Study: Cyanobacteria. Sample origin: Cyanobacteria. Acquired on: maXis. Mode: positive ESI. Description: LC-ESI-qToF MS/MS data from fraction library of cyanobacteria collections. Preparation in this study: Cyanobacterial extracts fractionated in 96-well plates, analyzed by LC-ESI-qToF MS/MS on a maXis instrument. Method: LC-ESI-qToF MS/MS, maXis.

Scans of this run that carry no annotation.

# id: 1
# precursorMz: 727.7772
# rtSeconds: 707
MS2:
726.1173 ... 18
725.8901 ... 35
724.8704 ... 65
724.7128 ... 22
710.9041 ... 44
709.8901 ... 57
698.8482 ... 22
689.7966 ... 22
685.7880 ... 100
673.8463 ... 18
556.6814 ... 18
548.7552 ... 29
547.7534 ... 45
511.8496 ... 18
469.5056 ... 20
444.4533 ... 19
427.5090 ... 19
357.3878 ... 19
339.4156 ... 21
335.4086 ... 19
265.2981 ... 18
205.8185 ... 18
107.1414 ... 25
//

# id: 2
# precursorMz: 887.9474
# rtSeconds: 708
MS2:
886.0418 ... 4
885.0505 ... 4
839.9159 ... 5
826.9677 ... 4
825.9800 ... 4
788.9698 ... 4
787.9767 ... 3
752.9109 ... 4
751.9123 ... 20
750.9105 ... 50
750.8104 ... 4
749.9059 ... 100
686.8240 ... 5
685.8235 ... 5
675.8124 ... 3
630.7872 ... 3
549.5254 ... 4
539.5166 ... 5
522.5746 ... 4
521.5806 ... 9
509.3052 ... 3
494.8194 ... 5
469.5216 ... 14
324.3872 ... 4
281.3183 ... 4
228.1436 ... 3
201.1908 ... 4
//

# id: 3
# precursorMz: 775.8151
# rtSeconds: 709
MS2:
773.9323 ... 96
773.7526 ... 99
772.8755 ... 43
641.7006 ... 30
605.9315 ... 41
605.4662 ... 30
550.6274 ... 37
549.6273 ... 80
527.0195 ... 30
522.5757 ... 48
521.5794 ... 100
517.5388 ... 32
497.5657 ... 59
496.5603 ... 52
495.8169 ... 52
495.5489 ... 70
475.5620 ... 52
473.3181 ... 41
417.2269 ... 43
406.4756 ... 31
313.3307 ... 33
243.2094 ... 31
237.2670 ... 30
225.2756 ... 34
201.2360 ... 36
168.0287 ... 36
147.1856 ... 29
131.1505 ... 36
//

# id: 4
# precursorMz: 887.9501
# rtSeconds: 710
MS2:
886.1559 ... 6
885.2501 ... 6
769.9545 ... 4
752.9112 ... 5
751.9278 ... 30
751.0267 ... 4
750.9115 ... 76
749.9068 ... 100
749.6337 ... 5
748.4625 ... 5
711.8449 ... 4
688.4620 ... 4
658.7962 ... 4
631.7532 ... 6
611.5267 ... 4
591.5578 ... 6
523.6089 ... 4
501.6101 ... 7
497.5617 ... 6
496.5429 ... 4
495.8237 ... 5
494.8198 ... 9
470.5252 ... 6
469.5212 ... 33
292.3517 ... 4
203.1867 ... 4
203.1555 ... 4
146.1929 ... 4
//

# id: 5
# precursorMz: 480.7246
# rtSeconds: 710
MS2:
478.7759 ... 82
454.6682 ... 82
452.3073 ... 89
449.7373 ... 100
448.6743 ... 82
448.1053 ... 84
445.6901 ... 91
441.5315 ... 82
422.4453 ... 82
319.8443 ... 82
319.3142 ... 98
279.0536 ... 93
227.0632 ... 80
//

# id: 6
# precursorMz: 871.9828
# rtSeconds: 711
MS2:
869.0471 ... 19
801.9576 ... 37
800.9531 ... 78
799.9433 ... 37
773.9891 ... 24
772.9758 ... 65
771.9766 ... 100
769.9559 ... 25
727.9310 ... 23
671.8331 ... 34
657.8152 ... 54
603.7799 ... 28
592.5735 ... 19
589.7209 ... 20
587.7042 ... 20
585.7477 ... 35
573.6769 ... 24
533.6674 ... 26
533.5273 ... 22
517.6002 ... 26
498.5625 ... 27
473.5633 ... 50
461.4856 ... 32
449.5155 ... 42
365.3857 ... 25
309.3659 ... 40
292.3473 ... 28
291.3449 ... 33
//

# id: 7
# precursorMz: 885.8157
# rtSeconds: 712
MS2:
884.1990 ... 4
883.1337 ... 3
752.9121 ... 4
751.9134 ... 18
750.9095 ... 48
749.9065 ... 100
521.5787 ... 6
496.5410 ... 5
495.8272 ... 3
495.5449 ... 4
470.5227 ... 4
469.5239 ... 9
387.0870 ... 3
273.3279 ... 3
//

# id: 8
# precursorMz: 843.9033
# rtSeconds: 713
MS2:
842.2034 ... 4
842.1199 ... 8
842.0494 ... 4
841.1199 ... 5
799.9362 ... 3
798.9325 ... 6
797.9309 ... 5
778.9533 ... 5
777.9454 ... 11
776.9391 ... 64
775.9368 ... 100
733.4921 ... 3
594.6630 ... 4
547.6055 ... 7
521.5775 ... 5
496.5494 ... 4
495.5550 ... 3
469.5203 ... 19
386.1591 ... 3
291.3435 ... 5
227.0676 ... 4
//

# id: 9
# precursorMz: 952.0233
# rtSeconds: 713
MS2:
950.1469 ... 13
950.0797 ... 15
935.1577 ... 18
908.9474 ... 27
907.9546 ... 21
865.2816 ... 11
865.0471 ... 21
864.0400 ... 31
821.9722 ... 15
772.8897 ... 11
771.8988 ... 16
750.9059 ... 53
749.9059 ... 100
739.8814 ... 20
725.8674 ... 25
712.8434 ... 17
711.8268 ... 11
640.7717 ... 12
621.6378 ... 11
573.6251 ... 12
561.5918 ... 11
373.3844 ... 22
369.4095 ... 11
325.3720 ... 16
285.2829 ... 15
239.0367 ... 12
227.0646 ... 30
169.1392 ... 12
//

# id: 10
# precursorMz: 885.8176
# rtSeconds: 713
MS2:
884.2933 ... 8
884.1677 ... 7
884.0574 ... 5
883.1377 ... 4
882.9857 ... 5
882.1343 ... 8
797.0401 ... 4
751.9193 ... 12
751.0040 ... 6
750.9091 ... 54
750.6031 ... 4
750.0303 ... 7
749.9069 ... 100
611.7524 ... 4
609.5841 ... 6
608.2131 ... 4
567.2004 ... 5
532.6512 ... 4
509.8543 ... 4
495.8090 ... 4
495.5520 ... 4
494.8174 ... 10
470.5208 ... 5
469.5151 ... 5
431.1537 ... 8
319.3494 ... 4
227.0632 ... 4
171.0430 ... 4
//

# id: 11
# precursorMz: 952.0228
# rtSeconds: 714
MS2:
950.1466 ... 22
950.0671 ... 12
934.1706 ... 12
909.9511 ... 12
908.9348 ... 12
907.9490 ... 21
865.0372 ... 15
864.0296 ... 20
823.9988 ... 10
822.9703 ... 16
821.9858 ... 12
815.9071 ... 11
799.9575 ... 10
775.9207 ... 10
772.8928 ... 10
751.9013 ... 12
750.9117 ... 43
749.9009 ... 100
739.8851 ... 12
712.8330 ... 11
707.6674 ... 10
668.7528 ... 15
667.7466 ... 16
594.5813 ... 11
479.5823 ... 10
469.5211 ... 12
325.3708 ... 10
285.2814 ... 11
//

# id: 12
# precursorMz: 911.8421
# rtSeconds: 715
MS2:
910.3386 ... 4
910.2490 ... 3
910.1127 ... 6
909.1539 ... 3
908.0737 ... 3
865.9474 ... 4
778.9440 ... 10
777.9450 ... 14
776.9374 ... 38
775.9351 ... 100
774.9213 ... 4
773.9283 ... 3
763.5425 ... 3
749.8989 ... 4
582.5128 ... 3
581.5284 ... 4
547.6069 ... 8
546.7202 ... 3
522.5907 ... 3
509.1479 ... 3
494.8246 ... 3
472.5357 ... 5
470.5304 ... 4
469.5166 ... 11
335.3546 ... 3
329.2845 ... 4
204.1348 ... 3
182.1234 ... 3
//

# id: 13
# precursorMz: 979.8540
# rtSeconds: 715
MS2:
978.1970 ... 14
977.1785 ... 11
934.9750 ... 14
933.9781 ... 16
894.6645 ... 9
844.9470 ... 12
797.9344 ... 18
777.9453 ... 11
776.9369 ... 48
775.9323 ... 100
691.4713 ... 7
636.5229 ... 7
605.0548 ... 7
587.6270 ... 8
547.6060 ... 8
521.5734 ... 7
510.5432 ... 7
509.5277 ... 15
495.5481 ... 9
494.4794 ... 7
471.5267 ... 10
470.5322 ... 9
469.5196 ... 13
351.4197 ... 7
241.1890 ... 8
237.2333 ... 7
227.0673 ... 11
114.1524 ... 8
//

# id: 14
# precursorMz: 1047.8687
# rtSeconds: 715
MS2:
1044.2560 ... 10
1044.1989 ... 9
1028.1718 ... 13
1004.9836 ... 9
1002.0067 ... 11
914.1236 ... 9
912.8964 ... 9
797.9235 ... 12
777.9396 ... 18
776.9371 ... 37
775.9367 ... 100
749.9149 ... 9
744.7783 ... 9
721.1662 ... 11
704.2427 ... 10
633.6688 ... 12
614.5851 ... 9
585.8369 ... 9
543.5416 ... 9
533.5325 ... 9
502.3934 ... 9
471.5334 ... 9
469.5246 ... 10
448.4200 ... 12
364.1138 ... 9
335.3218 ... 12
236.2043 ... 9
227.0680 ... 8
//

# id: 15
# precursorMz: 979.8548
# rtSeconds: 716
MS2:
978.1930 ... 27
977.2819 ... 6
977.1840 ... 7
976.1758 ... 7
951.2498 ... 5
934.9790 ... 10
933.9722 ... 23
843.9621 ... 5
799.0014 ... 6
798.9326 ... 7
797.9260 ... 16
777.9410 ... 22
776.9389 ... 39
776.0309 ... 7
775.9351 ... 100
729.2438 ... 5
693.8234 ... 6
559.5775 ... 7
497.5703 ... 8
431.1310 ... 6
381.4325 ... 5
330.1627 ... 5
301.2399 ... 6
299.2259 ... 7
227.0667 ... 15
222.1883 ... 6
159.0467 ... 13
157.8595 ... 6
//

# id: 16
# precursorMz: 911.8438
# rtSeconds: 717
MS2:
910.1035 ... 4
910.0051 ... 3
778.9427 ... 5
777.9423 ... 18
776.9377 ... 53
775.9359 ... 100
773.9616 ... 4
749.9803 ... 3
749.9267 ... 4
519.5612 ... 7
519.5164 ... 3
498.5684 ... 4
497.5688 ... 6
469.5269 ... 5
451.4133 ... 3
//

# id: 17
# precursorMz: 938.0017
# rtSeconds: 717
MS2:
936.3180 ... 18
936.1688 ... 100
935.1650 ... 26
934.2301 ... 17
934.1267 ... 25
875.1381 ... 21
854.4942 ... 17
803.9843 ... 17
802.9662 ... 18
801.9623 ... 37
800.9499 ... 25
799.9520 ... 36
776.9567 ... 20
775.9300 ... 30
695.6385 ... 16
693.9335 ... 16
665.5858 ... 21
583.6038 ... 16
568.1763 ... 17
522.8805 ... 16
521.5773 ... 22
518.5309 ... 16
502.6081 ... 17
497.5913 ... 32
463.4901 ... 16
387.3875 ... 18
301.3145 ... 17
125.1240 ... 18
//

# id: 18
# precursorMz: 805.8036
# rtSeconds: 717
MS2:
804.0579 ... 20
803.9720 ... 49
803.8411 ... 12
803.7242 ... 9
802.9660 ... 100
801.9612 ... 68
800.9713 ... 14
742.9327 ... 10
688.9301 ... 9
682.7585 ... 9
577.5898 ... 12
574.7582 ... 15
539.7432 ... 9
528.5616 ... 10
527.5592 ... 17
523.5908 ... 15
521.5781 ... 37
499.5735 ... 14
410.9542 ... 9
368.3839 ... 12
251.2797 ... 10
244.1842 ... 9
227.0746 ... 10
185.1428 ... 9
161.1197 ... 9
147.1373 ... 9
146.1900 ... 11
143.1024 ... 8
//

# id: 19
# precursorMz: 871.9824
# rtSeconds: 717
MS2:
870.0969 ... 32
854.1004 ... 19
803.9694 ... 28
802.9637 ... 49
801.9667 ... 70
800.9591 ... 19
799.9484 ... 20
772.9826 ... 77
771.9739 ... 100
728.9380 ... 17
727.9196 ... 20
685.8494 ... 20
659.8312 ... 21
594.5876 ... 38
593.5804 ... 79
592.5684 ... 34
585.7530 ... 28
534.5330 ... 50
533.5303 ... 45
503.6131 ... 17
473.5579 ... 17
461.4862 ... 15
449.5200 ... 26
377.4586 ... 17
351.3570 ... 20
332.4095 ... 17
291.3399 ... 20
227.0664 ... 20
//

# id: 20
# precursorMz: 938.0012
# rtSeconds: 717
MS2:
936.1658 ... 100
934.7978 ... 40
934.1550 ... 53
869.0093 ... 35
842.9626 ... 34
802.9709 ... 82
802.0547 ... 50
801.9652 ... 68
799.8184 ... 41
776.9271 ... 69
775.9336 ... 78
699.6248 ... 37
694.6638 ... 34
693.6412 ... 35
690.8867 ... 34
631.5775 ... 32
610.5635 ... 50
591.5624 ... 33
577.8110 ... 36
548.7243 ... 34
535.5377 ... 53
524.5197 ... 35
521.5790 ... 32
517.5345 ... 37
497.4813 ... 36
494.8390 ... 52
491.4709 ... 36
227.0630 ... 33
//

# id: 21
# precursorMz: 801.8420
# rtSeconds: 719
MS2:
800.0287 ... 36
799.9528 ... 100
799.0291 ... 14
794.3910 ... 10
695.2575 ... 10
610.7050 ... 13
589.3077 ... 10
543.5851 ... 17
523.5807 ... 12
522.5834 ... 41
521.5809 ... 49
518.9510 ... 11
518.6246 ... 12
513.9303 ... 10
501.6725 ... 11
498.5732 ... 26
495.5619 ... 11
379.3994 ... 12
332.3300 ... 9
292.3654 ... 11
244.3094 ... 13
243.2124 ... 12
242.1985 ... 10
224.2528 ... 10
186.1400 ... 10
185.1421 ... 10
127.1048 ... 10
97.0823 ... 12
//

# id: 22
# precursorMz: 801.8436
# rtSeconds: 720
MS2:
799.8047 ... 44
799.7444 ... 100
799.6782 ... 14
799.6281 ... 11
798.8367 ... 14
574.6041 ... 10
547.4653 ... 14
543.4326 ... 19
527.4324 ... 13
524.4551 ... 12
523.4678 ... 26
521.5484 ... 11
521.4428 ... 36
500.2859 ... 11
499.4467 ... 10
497.4435 ... 27
495.4416 ... 11
464.4640 ... 11
337.3692 ... 16
335.3476 ... 14
314.3571 ... 11
313.3507 ... 10
307.2630 ... 10
281.2727 ... 10
243.2702 ... 12
185.0831 ... 13
99.0694 ... 12
75.9028 ... 12
//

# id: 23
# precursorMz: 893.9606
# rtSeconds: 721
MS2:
891.8983 ... 75
891.7641 ... 51
890.9264 ... 58
889.8761 ... 44
889.8373 ... 37
865.8303 ... 52
856.7716 ... 56
762.7745 ... 62
637.5596 ... 56
614.6442 ... 61
591.6592 ... 53
585.5970 ... 69
583.3885 ... 55
547.4268 ... 51
545.5240 ... 56
540.3762 ... 39
539.3869 ... 100
512.4532 ... 58
430.5092 ... 53
366.3020 ... 51
321.2539 ... 59
309.3597 ... 66
206.1373 ... 49
177.1372 ... 72
146.1548 ... 69
126.1156 ... 52
//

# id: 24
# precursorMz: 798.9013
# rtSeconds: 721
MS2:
796.7907 ... 30
783.7925 ... 30
730.6638 ... 51
639.6696 ... 38
625.4073 ... 30
624.7058 ... 31
617.6656 ... 30
543.4391 ... 97
523.4604 ... 57
521.4939 ... 33
521.4434 ... 56
520.4521 ... 39
519.4248 ... 100
514.9836 ... 33
499.4680 ... 30
497.4331 ... 98
496.4252 ... 37
496.0661 ... 46
495.4164 ... 33
457.4312 ... 45
363.4054 ... 34
340.3773 ... 33
339.3724 ... 56
320.2168 ... 29
265.3212 ... 49
169.1456 ... 35
167.2151 ... 30
159.0012 ... 29
//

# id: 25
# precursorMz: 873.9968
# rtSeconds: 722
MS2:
871.8929 ... 100
871.8043 ... 93
856.8880 ... 15
772.7791 ... 42
771.7767 ... 41
770.7604 ... 14
769.7597 ... 23
728.7265 ... 16
686.6830 ... 12
658.6474 ... 15
657.6446 ... 14
601.6022 ... 12
594.4332 ... 56
593.4296 ... 98
592.4227 ... 56
586.6000 ... 22
585.5931 ... 15
574.5351 ... 12
534.3975 ... 42
533.3911 ... 45
519.3868 ... 13
501.4459 ... 12
463.4200 ... 13
461.4891 ... 18
461.3769 ... 21
293.2809 ... 13
291.2666 ... 15
181.0899 ... 17
//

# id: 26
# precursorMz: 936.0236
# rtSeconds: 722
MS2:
933.9111 ... 100
932.7667 ... 20
932.3921 ... 21
931.7935 ... 27
885.6782 ... 20
851.7935 ... 20
803.7593 ... 22
802.7545 ... 74
801.7584 ... 56
799.7310 ... 26
775.7470 ... 29
695.4553 ... 37
643.3926 ... 23
621.4293 ... 20
610.3877 ... 27
585.4174 ... 20
551.4080 ... 22
534.5134 ... 20
534.4139 ... 34
519.5013 ... 22
518.3906 ... 21
517.3933 ... 22
481.3771 ... 20
455.2168 ... 21
300.2158 ... 21
277.2092 ... 20
273.7245 ... 27
227.0044 ... 19
//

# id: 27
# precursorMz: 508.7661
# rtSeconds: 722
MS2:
507.1247 ... 55
506.7034 ... 62
506.6607 ... 100
506.4937 ... 45
506.4437 ... 74
471.9263 ... 67
431.9893 ... 74
431.3401 ... 61
424.9205 ... 76
342.1508 ... 56
313.3527 ... 53
//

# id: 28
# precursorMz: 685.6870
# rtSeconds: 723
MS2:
683.8485 ... 54
683.6972 ... 59
683.6030 ... 100
682.8445 ... 63
682.0906 ... 79
681.6749 ... 51
666.7104 ... 59
582.3211 ... 59
572.9083 ... 53
525.4473 ... 68
516.7748 ... 63
494.6853 ... 51
470.3466 ... 62
436.3978 ... 54
410.0189 ... 71
326.1852 ... 76
304.3057 ... 53
302.2367 ... 59
301.8009 ... 78
301.2929 ... 57
227.2596 ... 72
180.1513 ... 71
173.1973 ... 72
//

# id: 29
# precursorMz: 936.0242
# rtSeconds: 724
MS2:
933.8987 ... 70
933.8133 ... 44
933.3595 ... 22
933.0738 ... 26
932.8412 ... 24
932.7919 ... 27
828.7842 ... 23
802.7587 ... 37
801.7678 ... 100
800.8065 ... 23
800.7502 ... 27
799.7385 ... 45
695.4927 ... 23
694.4749 ... 22
587.3794 ... 22
572.4940 ... 23
569.6073 ... 23
537.4443 ... 23
534.4040 ... 22
502.4572 ... 24
480.4262 ... 23
468.4968 ... 23
447.5433 ... 24
363.2696 ... 27
277.2467 ... 32
277.2104 ... 21
221.1658 ... 25
212.1209 ... 22
//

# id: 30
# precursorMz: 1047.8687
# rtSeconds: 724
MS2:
1046.0295 ... 11
1044.9037 ... 11
1003.7383 ... 6
1002.7474 ... 10
1001.7393 ... 25
965.8863 ... 7
866.7427 ... 6
801.7924 ... 6
799.7227 ... 11
797.7249 ... 12
777.7502 ... 16
776.7412 ... 77
775.7411 ... 100
749.6886 ... 6
625.5580 ... 7
559.4254 ... 13
549.5673 ... 7
538.4320 ... 6
537.4379 ... 8
497.4822 ... 6
497.4413 ... 11
448.4490 ... 8
391.3686 ... 6
387.2809 ... 7
325.2083 ... 6
227.0087 ... 11
157.1624 ... 6
147.1505 ... 6
//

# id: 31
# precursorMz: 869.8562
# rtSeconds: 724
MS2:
867.7867 ... 10
802.7659 ... 17
801.7623 ... 33
800.7341 ... 9
799.7446 ... 8
772.7816 ... 22
771.7774 ... 38
770.7669 ... 16
769.7640 ... 24
699.6609 ... 8
657.6403 ... 19
597.5783 ... 9
594.4382 ... 29
593.4314 ... 100
592.4275 ... 44
589.5858 ... 8
585.5991 ... 23
573.5279 ... 12
534.3978 ... 11
533.3938 ... 55
519.4290 ... 16
491.4744 ... 9
485.4600 ... 8
473.4487 ... 10
461.4826 ... 9
461.3620 ... 9
377.3727 ... 12
291.2708 ... 12
//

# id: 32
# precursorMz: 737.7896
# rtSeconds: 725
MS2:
735.6796 ... 55
734.7311 ... 15
734.6760 ... 14
703.6120 ... 14
701.3966 ... 13
576.4844 ... 13
560.9088 ... 13
540.8711 ... 16
510.4438 ... 48
509.4431 ... 44
506.4454 ... 16
485.4934 ... 13
471.4141 ... 14
470.4092 ... 24
469.3990 ... 100
463.0191 ... 15
325.3599 ... 15
313.3766 ... 20
289.2856 ... 15
286.3156 ... 13
282.0940 ... 15
259.2680 ... 14
237.2793 ... 13
229.2733 ... 16
212.2651 ... 17
185.0909 ... 13
145.1387 ... 18
123.0766 ... 16
//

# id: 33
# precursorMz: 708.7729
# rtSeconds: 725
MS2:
706.6689 ... 9
705.6660 ... 13
666.1429 ... 6
665.6329 ... 16
664.6315 ... 45
663.6269 ... 100
613.5732 ... 5
608.5515 ... 6
607.5510 ... 23
553.4832 ... 12
552.4764 ... 18
551.4722 ... 70
541.5471 ... 5
524.9529 ... 5
505.3055 ... 6
497.4049 ... 20
496.3964 ... 45
495.3936 ... 76
495.3211 ... 6
456.8519 ... 6
455.4578 ... 5
440.3232 ... 12
439.3175 ... 24
386.9232 ... 6
233.1801 ... 6
183.1117 ... 5
173.1653 ... 6
161.1791 ... 7
//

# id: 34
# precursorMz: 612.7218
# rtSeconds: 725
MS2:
610.9880 ... 59
609.8265 ... 53
601.9946 ... 76
598.7081 ... 100
581.5029 ... 61
534.6179 ... 67
520.7164 ... 61
493.6881 ... 55
492.6959 ... 39
474.0293 ... 61
465.4332 ... 71
409.1958 ... 62
346.3630 ... 58
313.3536 ... 48
305.2427 ... 55
285.2985 ... 74
257.3138 ... 70
227.0998 ... 62
154.1205 ... 83
135.0331 ... 53
//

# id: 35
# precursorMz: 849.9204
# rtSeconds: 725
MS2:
847.8571 ... 38
847.8154 ... 53
846.9099 ... 40
846.3636 ... 32
845.8862 ... 49
799.7339 ... 32
779.7595 ... 56
778.7473 ... 99
777.7480 ... 100
776.7405 ... 29
735.7228 ... 28
731.7337 ... 34
674.6967 ... 28
621.5355 ... 27
598.5961 ... 27
583.5731 ... 32
561.6207 ... 33
512.3489 ... 28
498.4489 ... 34
459.4973 ... 31
418.3933 ... 35
369.3473 ... 32
315.3632 ... 29
313.3553 ... 29
291.2725 ... 41
256.2997 ... 27
188.1904 ... 53
187.1761 ... 30
//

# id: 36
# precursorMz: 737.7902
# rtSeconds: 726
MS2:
736.0116 ... 17
735.6809 ... 24
735.3801 ... 22
734.7498 ... 26
734.4845 ... 23
717.7426 ... 16
636.0549 ... 20
615.6481 ... 21
551.4778 ... 17
523.5247 ... 21
509.4392 ... 49
497.4898 ... 20
496.4272 ... 26
495.4266 ... 24
477.5785 ... 19
470.3963 ... 19
469.3982 ... 100
447.4138 ... 36
431.0251 ... 16
363.2935 ... 18
295.0176 ... 19
267.2229 ... 17
250.9111 ... 17
243.1386 ... 23
227.0081 ... 23
211.2636 ... 21
209.2423 ... 22
174.1743 ... 16
//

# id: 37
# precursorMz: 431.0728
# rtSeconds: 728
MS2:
429.3760 ... 5
428.4215 ... 9
371.2527 ... 5
369.3264 ... 6
363.0207 ... 6
362.2811 ... 5
295.0178 ... 10
228.0098 ... 10
227.0092 ... 100
159.0051 ... 16
97.9469 ... 6
95.9989 ... 6
90.9999 ... 7
//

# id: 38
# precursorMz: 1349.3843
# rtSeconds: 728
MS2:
1258.0820 ... 3
1179.2401 ... 4
897.6694 ... 3
842.7160 ... 4
776.7354 ... 5
775.7340 ... 8
751.7241 ... 3
696.4005 ... 3
687.6208 ... 17
686.6166 ... 43
685.6129 ... 100
677.7675 ... 3
675.1122 ... 3
563.5818 ... 3
522.4728 ... 3
499.0196 ... 4
355.1461 ... 4
301.0625 ... 3
//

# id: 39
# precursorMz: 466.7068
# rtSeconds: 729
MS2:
466.7117 ... 73
465.0229 ... 82
464.4336 ... 100
399.0759 ... 78
364.4014 ... 98
362.9743 ... 93
233.2123 ... 96
227.0112 ... 87
//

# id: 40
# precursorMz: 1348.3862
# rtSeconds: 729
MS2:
1308.9640 ... 6
1304.7480 ... 6
1180.1141 ... 8
1170.6918 ... 6
901.6566 ... 6
822.3483 ... 7
801.7535 ... 6
798.7281 ... 7
776.7411 ... 17
771.0803 ... 6
703.6028 ... 6
688.6241 ... 14
687.6140 ... 28
686.6224 ... 69
686.4625 ... 6
685.6125 ... 100
685.4827 ... 6
683.6082 ... 6
681.6064 ... 7
645.4487 ... 9
635.0321 ... 7
573.5845 ... 7
567.0449 ... 9
524.7175 ... 6
487.0574 ... 6
431.0309 ... 7
395.1656 ... 7
267.0240 ... 7
//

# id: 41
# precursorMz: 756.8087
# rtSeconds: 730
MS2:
756.8065 ... 57
754.7354 ... 25
754.6221 ... 43
753.7287 ... 25
735.7251 ... 25
725.6324 ... 24
686.6221 ... 53
685.6091 ... 100
675.8255 ... 29
673.4839 ... 23
617.5941 ... 24
593.6545 ... 26
591.6514 ... 25
574.6452 ... 25
573.6364 ... 31
535.5725 ... 29
423.3842 ... 25
331.3423 ... 24
325.3920 ... 24
318.2909 ... 24
314.3561 ... 76
313.3565 ... 61
251.2332 ... 50
215.0769 ... 28
174.1163 ... 24
173.1800 ... 26
157.1386 ... 25
123.1444 ... 24
//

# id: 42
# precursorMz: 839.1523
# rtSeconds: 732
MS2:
797.7211 ... 8
776.7407 ... 29
775.7347 ... 100
537.4365 ... 7
519.4274 ... 9
498.4415 ... 3
497.4382 ... 14
301.2769 ... 3
227.0099 ... 14
//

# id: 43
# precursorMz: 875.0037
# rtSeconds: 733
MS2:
872.8871 ... 32
872.8060 ... 91
871.8844 ... 42
871.8011 ... 100
853.8698 ... 6
846.5745 ... 6
773.7867 ... 6
772.7734 ... 11
771.9052 ... 6
771.7668 ... 24
770.7605 ... 18
769.7600 ... 35
594.4337 ... 79
593.4293 ... 99
592.4232 ... 51
587.6094 ... 6
586.6087 ... 9
585.5958 ... 6
560.4072 ... 5
534.3979 ... 38
533.3940 ... 57
519.3684 ... 6
501.4827 ... 13
491.4622 ... 6
291.2691 ... 7
227.0085 ... 12
217.1605 ... 6
137.1685 ... 5
//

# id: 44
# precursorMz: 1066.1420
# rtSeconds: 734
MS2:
1064.0189 ... 82
1063.6785 ... 83
1032.7474 ... 60
1008.0760 ... 52
996.6966 ... 51
991.7259 ... 52
983.6088 ... 57
797.5209 ... 54
776.5447 ... 83
775.5251 ... 100
741.0467 ... 53
733.3748 ... 49
609.1638 ... 57
560.2833 ... 55
520.2778 ... 51
430.9224 ... 54
422.8316 ... 65
407.2454 ... 52
404.2366 ... 78
402.2386 ... 57
400.2246 ... 49
371.3547 ... 53
363.9112 ... 51
309.2731 ... 77
272.1486 ... 58
225.0408 ... 51
218.9130 ... 51
137.0579 ... 71
//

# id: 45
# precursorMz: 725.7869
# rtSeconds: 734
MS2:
687.4420 ... 11
686.4369 ... 55
685.4351 ... 100
//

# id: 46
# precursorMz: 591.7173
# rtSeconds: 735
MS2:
590.0583 ... 11
589.9182 ... 10
589.6484 ... 46
589.5900 ... 60
589.5529 ... 35
588.6498 ... 61
588.5656 ... 13
587.6437 ... 10
587.2627 ... 10
573.6351 ... 45
388.9551 ... 16
385.2799 ... 13
364.3846 ... 10
363.3761 ... 10
337.3475 ... 10
336.3508 ... 27
335.3433 ... 100
314.3553 ... 23
313.3546 ... 99
262.2915 ... 10
261.3181 ... 11
261.2884 ... 24
259.1607 ... 10
257.3154 ... 12
135.1548 ... 10
133.1357 ... 17
124.1489 ... 10
95.1058 ... 15
//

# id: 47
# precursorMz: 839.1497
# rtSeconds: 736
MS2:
836.8165 ... 5
798.7221 ... 5
797.7164 ... 12
776.7361 ... 27
775.7352 ... 100
703.0444 ... 11
635.0356 ... 3
567.0413 ... 6
559.4472 ... 3
519.4285 ... 4
499.0313 ... 4
497.4360 ... 15
475.4530 ... 5
431.0231 ... 7
299.1470 ... 7
227.0083 ... 14
//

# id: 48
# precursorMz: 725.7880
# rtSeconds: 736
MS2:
704.6470 ... 4
687.6213 ... 16
686.6169 ... 46
685.6140 ... 100
589.6583 ... 3
//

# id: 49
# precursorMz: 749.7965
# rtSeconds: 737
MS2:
748.0031 ... 18
747.9644 ... 16
747.8881 ... 41
747.2311 ... 20
746.9709 ... 13
736.0208 ... 13
735.9620 ... 13
711.7510 ... 85
710.7537 ... 78
709.7491 ... 100
693.7108 ... 26
685.7885 ... 32
591.8093 ... 17
588.7967 ... 21
573.8667 ... 14
573.7872 ... 26
522.8718 ... 13
522.5745 ... 20
521.5889 ... 19
507.7065 ... 17
494.8186 ... 23
469.5213 ... 38
245.0734 ... 13
243.2105 ... 17
228.0703 ... 12
214.2607 ... 15
101.0776 ... 12
94.1122 ... 12
//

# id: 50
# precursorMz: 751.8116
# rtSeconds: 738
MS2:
749.7080 ... 100
748.8026 ... 10
748.6996 ... 17
712.5657 ... 16
711.5657 ... 19
710.5710 ... 36
709.5671 ... 45
686.6122 ... 11
683.1090 ... 8
671.9099 ... 8
612.6624 ... 11
603.6724 ... 8
591.6586 ... 7
585.9620 ... 8
521.4457 ... 14
494.7036 ... 7
471.4048 ... 9
469.3961 ... 10
437.2509 ... 7
431.0251 ... 7
377.3281 ... 9
333.6540 ... 8
313.3507 ... 27
261.1640 ... 7
227.0064 ... 21
179.1761 ... 8
173.1958 ... 9
99.0668 ... 7
//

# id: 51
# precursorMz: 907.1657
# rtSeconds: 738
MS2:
904.7982 ... 6
903.7891 ... 7
839.0529 ... 4
797.7023 ... 6
777.7446 ... 5
776.7436 ... 22
775.7347 ... 100
771.0508 ... 4
703.0563 ... 10
635.0433 ... 7
623.5361 ... 5
583.3731 ... 5
566.3914 ... 5
538.4135 ... 4
538.3719 ... 4
520.4367 ... 4
519.4220 ... 10
497.4285 ... 12
435.0730 ... 5
433.4598 ... 4
430.3867 ... 4
390.3698 ... 5
364.0217 ... 5
363.0167 ... 8
250.2492 ... 4
227.0079 ... 33
163.1880 ... 4
145.0876 ... 5
//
